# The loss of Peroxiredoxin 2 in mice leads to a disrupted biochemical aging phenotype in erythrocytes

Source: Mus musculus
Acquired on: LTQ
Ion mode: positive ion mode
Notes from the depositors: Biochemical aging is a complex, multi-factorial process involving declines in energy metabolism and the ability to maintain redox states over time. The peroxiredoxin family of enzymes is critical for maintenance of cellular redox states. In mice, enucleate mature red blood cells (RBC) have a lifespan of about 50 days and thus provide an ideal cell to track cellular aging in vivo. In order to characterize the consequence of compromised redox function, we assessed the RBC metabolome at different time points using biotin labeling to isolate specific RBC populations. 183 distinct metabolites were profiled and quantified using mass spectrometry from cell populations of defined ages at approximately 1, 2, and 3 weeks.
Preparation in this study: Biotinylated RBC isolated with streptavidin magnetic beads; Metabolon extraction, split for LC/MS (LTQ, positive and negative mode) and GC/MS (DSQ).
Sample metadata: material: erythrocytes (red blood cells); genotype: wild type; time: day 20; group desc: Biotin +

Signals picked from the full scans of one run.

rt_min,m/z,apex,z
4.90,536.0,9.7e3,-
4.90,373.3,9.5e3,-
4.90,654.4,7.1e3,-
4.91,403.3,2.2e4,-
4.91,882.2,1.8e4,1
4.91,425.4,1.3e4,-
4.91,699.2,1.2e4,-
4.91,430.7,1.0e4,-
4.91,438.5,8.6e3,-
4.91,520.1,8.0e3,-
4.91,516.5,6.8e3,-
4.92,250.0,3.9e4,-
4.92,219.1,2.3e4,-
4.92,681.0,1.5e4,-
4.92,488.2,1.3e4,-
4.92,601.9,8.8e3,-
4.92,744.9,7.2e3,-
4.92,793.4,6.3e3,-
4.92,959.8,3.3e4,-
4.92,575.4,1.6e4,-
4.92,805.3,1.3e4,-
4.92,704.1,1.3e4,-
4.92,429.5,1.1e4,-
4.92,621.2,1.1e4,-
4.92,740.5,9.7e3,-
4.92,713.2,7.7e3,-
4.93,262.0,4.7e4,-
4.93,267.2,3.2e4,-
4.93,344.2,2.6e4,-
4.93,941.0,1.6e4,-
4.93,958.3,1.5e4,-
4.93,475.7,1.1e4,-
4.93,861.8,9.0e3,-
4.93,816.3,7.0e3,-
4.94,503.3,4.0e4,1
4.94,227.1,3.1e4,-
4.94,811.8,2.6e4,-
4.94,453.3,1.6e4,-
4.94,526.3,1.5e4,-
4.94,345.1,1.4e4,-
4.94,743.7,1.1e4,-
4.94,525.3,1.1e4,-
4.94,318.3,1.0e4,-
4.94,481.0,9.7e3,-
4.94,573.4,7.8e3,-
4.94,524.4,7.7e3,-
4.94,586.2,4.8e4,1
4.94,591.4,4.1e4,-
4.94,361.2,3.5e4,-
4.94,635.4,2.0e4,-
4.94,765.8,6.3e3,-
4.95,356.1,5.6e4,-
4.95,411.3,4.1e4,-
4.95,630.2,3.2e4,-
4.95,999.7,3.0e4,-
4.95,937.2,2.8e4,-
4.95,275.4,1.6e4,-
4.95,444.2,1.3e4,-
4.95,375.4,1.1e4,-
4.95,725.3,1.0e4,-
4.95,154.3,1.0e4,-
4.95,572.3,1.0e4,-
4.96,518.2,1.4e4,-
4.96,473.5,1.4e4,1
4.96,449.3,1.4e4,-
4.96,674.4,1.2e4,-
4.96,364.1,9.8e3,-
4.96,658.9,8.3e3,-
4.96,566.2,7.9e3,-
4.96,497.5,7.5e3,-
4.96,495.7,7.0e3,-
4.97,346.1,4.5e4,-
4.97,347.2,1.9e4,-
4.97,976.9,1.6e4,-
4.97,975.9,1.3e4,-
4.97,544.2,8.2e3,-
4.97,578.1,7.7e3,-
4.97,192.1,1.5e4,-
4.97,416.2,1.4e4,-
4.97,156.3,1.0e4,-
4.97,522.2,7.3e3,-
4.98,140.2,1.0e4,-
4.98,106.2,9.7e3,-
4.98,588.3,7.6e3,-
4.99,435.0,1.5e4,-
4.99,113.2,1.4e4,-
4.99,849.3,1.2e4,-
4.99,463.5,1.0e4,-
4.99,553.1,7.2e3,-
5.00,301.2,2.5e4,-
5.00,576.2,2.2e4,-
5.00,500.2,1.8e4,-
5.00,712.4,1.1e4,-
5.00,449.8,1.1e4,-
5.00,608.4,1.1e4,-
5.00,523.3,1.0e4,-
5.00,718.6,7.5e3,-
5.00,126.2,7.2e3,-
5.00,638.6,6.9e3,-
5.01,327.9,4.0e4,-
